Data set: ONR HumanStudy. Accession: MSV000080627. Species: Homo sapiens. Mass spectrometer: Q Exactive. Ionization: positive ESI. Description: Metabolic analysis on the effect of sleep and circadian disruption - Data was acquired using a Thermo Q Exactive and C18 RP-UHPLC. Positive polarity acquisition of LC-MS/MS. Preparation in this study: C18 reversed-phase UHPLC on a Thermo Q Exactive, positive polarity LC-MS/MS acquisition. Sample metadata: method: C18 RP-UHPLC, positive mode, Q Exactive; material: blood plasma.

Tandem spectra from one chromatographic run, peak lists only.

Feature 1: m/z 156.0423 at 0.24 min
intense	156.0421
moderate	130.0630, 74.0966
faint	112.0523, 110.0713, 98.9189, 96.9686, 96.9217, 75.0999

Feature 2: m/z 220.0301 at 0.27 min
intense	104.1069
moderate	162.0501, 160.0345, 144.1020, 90.9766, 82.9449
faint	203.0535, 177.0611, 164.0292, 159.0505

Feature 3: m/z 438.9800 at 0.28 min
intense	403.0076
moderate	404.0107, 381.0245, 80.9479
faint	199.9907, 135.0029, 112.8957

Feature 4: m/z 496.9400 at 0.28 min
intense	403.0077
moderate	460.9664, 381.0236, 112.8957, 82.9450, 80.9479
faint	462.9634, 404.0107, 207.0144, 198.8655, 191.0403, 135.0030, 114.8931, 96.9218

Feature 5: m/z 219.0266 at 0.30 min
intense	144.1020
moderate	162.0500, 90.9766, 85.0284, 82.9450
faint	203.0536, 177.0612, 160.0345, 145.1054, 80.9479

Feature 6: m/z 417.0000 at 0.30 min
intense	381.0256
moderate	382.0286, 199.9908
faint	359.0437, 337.0353, 323.0196, 269.0479, 255.0323

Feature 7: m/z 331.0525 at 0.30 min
intense	331.0528
moderate	287.0543, 243.0649, 225.0546
faint	305.0647, 288.0624, 269.0440, 261.0750, 234.9812, 217.0858, 211.0692, 203.0557, 201.0579, 199.0756, 197.0598, 181.0676, 180.9039, 164.9305, 164.0256, 150.9768, 144.1021, 135.0030, 125.1073, 98.9189, 96.9218, 82.9450, 80.9479, 56.9652

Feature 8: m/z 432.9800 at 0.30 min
intense	396.9990
moderate	398.0019, 337.0611, 135.0029
faint	398.9985, 359.0432, 80.9480

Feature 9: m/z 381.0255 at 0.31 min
intense	381.0256, 203.0528
moderate	255.0326, 199.9908, 164.9301, 135.0030
faint	337.0354, 323.0197, 191.0404, 150.9770, 82.9450, 80.9479, 62.9821

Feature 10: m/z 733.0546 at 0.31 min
intense	315.0794
moderate	418.9892, 403.0151, 396.9986, 375.0164, 359.0437, 353.0351, 337.0615, 331.0584, 316.0829, 269.0525, 203.0538, 191.0430, 114.8930, 112.8958, 96.9228
faint	315.0454, 219.0542, 219.0301, 199.9932, 104.1080, 98.9196, 80.9485

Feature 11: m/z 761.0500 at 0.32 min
intense	315.0787
moderate	403.0079, 353.0363, 203.0527, 112.8956
faint	412.9702, 381.0317, 331.0563, 316.0875, 207.0170, 185.0345, 114.8942, 96.9226

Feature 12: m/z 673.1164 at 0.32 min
intense	337.0614, 315.0789
moderate	381.0256, 338.0646
faint	673.1183, 359.0438, 316.0824, 279.0556, 204.0245, 203.0767, 199.9907

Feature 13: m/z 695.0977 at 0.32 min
intense	359.0435, 337.0615
moderate	403.0078, 360.0469, 315.0796, 269.0479, 204.0243
faint	695.0959, 338.0644, 316.0831, 301.0423, 287.0574, 279.0565, 257.0517, 199.9908, 138.0525, 112.8959

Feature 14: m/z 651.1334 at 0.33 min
intense	315.0790
moderate	359.0435, 316.0823
faint	360.0465, 269.0479

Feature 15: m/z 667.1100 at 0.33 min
intense	375.0154
moderate	376.0188, 331.0531, 315.0789
faint	377.0164, 316.0830

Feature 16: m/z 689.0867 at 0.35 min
intense	353.0356, 315.0789
moderate	396.9983, 354.0388, 316.0822
faint	398.0094, 355.0414, 337.0675, 331.0576, 176.0679

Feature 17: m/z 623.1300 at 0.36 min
intense	331.0443
moderate	332.0477, 305.0643, 287.0543, 243.0646, 225.0547
faint	349.0615, 315.0790, 288.0576, 269.0435, 261.0765, 199.0760

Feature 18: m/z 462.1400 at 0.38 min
intense	331.0441
moderate	332.0468, 305.0697, 287.0544, 269.0448, 243.0647, 225.0549
faint	349.0601, 261.0793, 226.0483, 199.0767, 176.0687

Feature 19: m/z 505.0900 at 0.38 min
intense	375.0090, 337.0613
moderate	359.0438, 176.0657
faint	403.0141, 389.9809, 338.1238, 338.0678, 331.0493, 287.0594, 279.0594, 269.0484, 210.9817, 204.0268, 132.0043, 96.9227

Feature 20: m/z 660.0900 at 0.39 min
intense	315.0789
moderate	369.0093, 316.0821
faint	182.0454

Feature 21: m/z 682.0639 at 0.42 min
intense	315.0786
moderate	390.9898, 316.0877
faint	389.9797, 210.0526

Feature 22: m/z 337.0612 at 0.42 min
intense	337.0612
moderate	279.0555, 218.0764, 204.0244, 203.0768, 132.0033
faint	280.0630, 267.0490, 261.0498, 247.0662, 235.0667, 233.0507, 221.0871, 221.0526, 217.0557, 215.0868, 210.0501, 205.0283, 204.0825, 178.0087, 176.0658, 175.0453, 164.0295, 160.0347, 146.0189, 138.0526, 72.0816, 62.9821

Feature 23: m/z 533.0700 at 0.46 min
intense	324.0009
moderate	369.1123, 369.0049, 367.9924, 353.0335, 325.0091, 280.0146, 264.9875, 240.0576, 239.0124, 222.0440, 210.0510
faint	251.9807, 236.9721

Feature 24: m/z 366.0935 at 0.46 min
intense	366.0947, 324.0008, 264.9877
moderate	283.0026, 281.9947, 280.0157, 251.9838, 247.1071, 239.0089, 238.0054, 236.9734, 230.0811, 229.0966, 222.9571, 221.0021, 210.0535, 203.0557, 197.0011, 196.9773, 188.0702, 166.0884, 156.0824, 144.0828
faint	207.9937, 200.1477, 181.9533, 158.9606, 120.0821

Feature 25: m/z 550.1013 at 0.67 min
intense	188.0707
moderate	205.0971, 189.0745, 146.0601
faint	346.0161, 302.0244, 206.1038, 112.1009

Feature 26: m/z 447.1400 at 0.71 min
intense	261.0540
moderate	447.1439, 279.0645, 262.0578, 217.0676, 188.0732
faint	316.0639, 280.0710, 261.0287, 243.0488, 235.0774, 192.0354

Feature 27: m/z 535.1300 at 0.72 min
intense	331.0442
moderate	305.0706, 287.0549, 243.0648, 225.0581, 188.0731
faint	404.3731, 388.0102, 357.1169, 349.0591, 332.0515, 269.0478

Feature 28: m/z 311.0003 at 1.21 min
intense	287.9839, 224.0265
moderate	305.9958, 242.0366, 206.0156, 196.0308, 178.0188
faint	288.9302, 222.8671, 180.0345, 175.0363, 146.1074, 133.0872, 101.8595, 82.0818, 69.0708, 56.9655

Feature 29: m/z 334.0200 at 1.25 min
intense	287.9840, 224.0225
moderate	305.9938, 242.0356, 206.0152, 198.0466, 196.0308, 180.0356, 178.0192
faint	252.1037, 232.0121, 99.9201, 57.9470, 56.9657

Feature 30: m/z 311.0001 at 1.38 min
intense	287.9839, 224.0228
moderate	305.9984, 288.9317, 242.0360, 180.0354
faint	268.7804, 206.0145, 204.9856, 198.0458, 196.0300, 178.0195, 133.1658, 113.0440, 105.0345, 99.0559, 72.9140

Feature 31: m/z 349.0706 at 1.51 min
intense	259.0750
moderate	321.0789, 277.0902, 218.0501, 206.0520, 203.0847, 134.0141, 116.0025, 97.9917
faint	260.0854, 237.1400, 106.1415, 100.0972

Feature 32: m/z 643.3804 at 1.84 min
intense	102.0912
moderate	643.3887, 260.1169, 123.1182, 84.0813
faint	622.2993, 594.3001, 251.9155, 202.1107

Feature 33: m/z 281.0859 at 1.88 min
intense	281.0861, 206.0389, 205.0468, 204.0437, 124.0869
moderate	158.0066, 157.0148, 156.0112, 125.0906, 109.0477, 108.0443, 92.0493
faint	214.1165, 213.1133, 207.0427, 122.0714, 93.0525

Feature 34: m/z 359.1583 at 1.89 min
intense	282.1113
moderate	359.1613, 285.1274, 283.1198, 267.1177, 266.1215, 215.1421, 201.1240
faint	324.1295, 310.1102, 296.1313, 282.0827, 268.0978, 225.1046, 86.0972

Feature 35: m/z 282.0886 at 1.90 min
intense	206.0389, 124.0870
moderate	282.0891, 207.0424, 205.0469, 159.0102, 158.0065, 125.0906, 108.0443, 92.0493
faint	214.1168, 213.1134, 204.0439, 157.0147, 122.0714, 109.0477

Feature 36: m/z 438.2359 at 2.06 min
intense	235.1590, 220.1078
moderate	394.2510, 263.1542, 136.0870, 110.0725, 98.0964
faint	395.2531, 295.1792, 264.1575, 236.1617, 221.1136, 164.1202

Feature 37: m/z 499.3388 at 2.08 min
intense	198.1489, 102.0912
moderate	199.1546, 100.0757

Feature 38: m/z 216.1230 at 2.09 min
intense	216.1264, 194.9436
moderate	200.1285, 198.1125, 176.9718, 173.0832, 155.0704, 126.0914, 111.0452
faint	212.9569, 194.9846, 192.9500, 172.0977, 158.0832, 154.1238, 146.9633, 129.0561, 128.9512, 86.0605, 74.0970

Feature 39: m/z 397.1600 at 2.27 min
intense	397.1597
faint	361.1884, 293.8271, 177.8588, 111.0445, 108.0670, 103.8483, 73.0917

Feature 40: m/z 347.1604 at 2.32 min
intense	347.1651, 315.1327, 273.1225
moderate	329.1538, 316.1365, 274.1330, 274.1089, 255.1122
faint	303.0227, 273.0952, 256.1196, 228.1057, 227.1201, 113.1035

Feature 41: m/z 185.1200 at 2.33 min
intense	84.9596
moderate	181.9506, 175.0312, 163.9400, 163.0021, 162.0071, 146.9613, 143.9967, 128.9507, 123.9453, 117.9797, 105.9345, 102.9701, 90.9476, 55.9348
faint	153.9556, 136.9532, 135.9454, 135.0092, 126.0549, 120.9807, 119.9751, 116.9971, 116.9715, 114.9564, 101.0595, 88.0214, 85.0285

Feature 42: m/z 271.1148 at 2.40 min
intense	271.1144
faint	84.9603

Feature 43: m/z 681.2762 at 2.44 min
intense	429.1653, 285.1224, 152.0705
moderate	430.1679, 411.1624, 301.1587, 286.1322, 284.1321, 267.1129, 266.1215, 224.1102
faint	412.1628, 366.1371, 348.1278, 299.1423, 225.1059, 153.0756

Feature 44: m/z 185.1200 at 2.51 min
intense	84.9597
moderate	181.9508, 175.0313, 163.9400, 163.0025, 162.0071, 146.9614, 143.9968, 128.9508, 123.9454, 120.9808, 117.9796, 105.9346, 102.9701, 90.9476, 55.9348
faint	153.9579, 136.9549, 135.9454, 135.0075, 119.9751, 116.9984, 116.9719, 114.9562, 113.9635, 101.0597, 88.0214, 85.0283

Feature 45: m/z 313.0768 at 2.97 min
intense	313.0768, 156.0766
moderate	246.1059, 245.1028, 158.0066, 157.0806, 157.0147, 156.0112, 109.0477, 108.0443, 92.0493
faint	220.0176, 219.0254, 218.0227, 158.0815, 155.0688, 154.0606, 110.0597, 93.0525, 68.0497

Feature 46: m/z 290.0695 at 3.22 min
intense	285.0636, 267.0531
moderate	286.0715, 268.0617, 201.0544, 56.9656
faint	271.2076, 267.0276, 249.0455, 241.0777

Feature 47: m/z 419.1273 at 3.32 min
intense	316.0870
moderate	401.1481, 317.0898, 271.0891, 230.0634, 215.0428, 173.0982, 135.0806
faint	373.1260, 339.2263, 272.0959, 244.0683, 243.0613

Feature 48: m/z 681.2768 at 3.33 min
intense	299.1384
moderate	429.1691, 411.1636, 205.0996, 152.0717
faint	649.2644, 642.1102, 529.6606, 472.8649, 421.2631, 301.1552, 300.1453, 269.0963, 177.1661, 129.1038

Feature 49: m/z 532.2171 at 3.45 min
intense	445.1552, 213.9699, 195.9619, 190.9530, 172.9430
moderate	446.1681, 427.1501, 409.1405, 154.9340
faint	456.7820, 357.2448, 310.6636, 286.0124, 221.0060, 159.1187, 62.0608

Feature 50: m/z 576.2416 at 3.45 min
intense	489.1816, 471.1724
moderate	490.1918, 472.1763, 453.1608, 213.9693, 195.9613, 190.9530, 172.9428, 89.0605
faint	435.1588, 159.1186, 154.9329, 142.9398, 121.1021, 84.0814

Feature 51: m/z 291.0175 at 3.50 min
intense	160.0602, 133.0648
moderate	286.0175, 268.0024, 210.0003, 132.0656, 55.9351
faint	228.0102, 225.0455, 224.0170, 194.0047, 183.0128, 134.0687
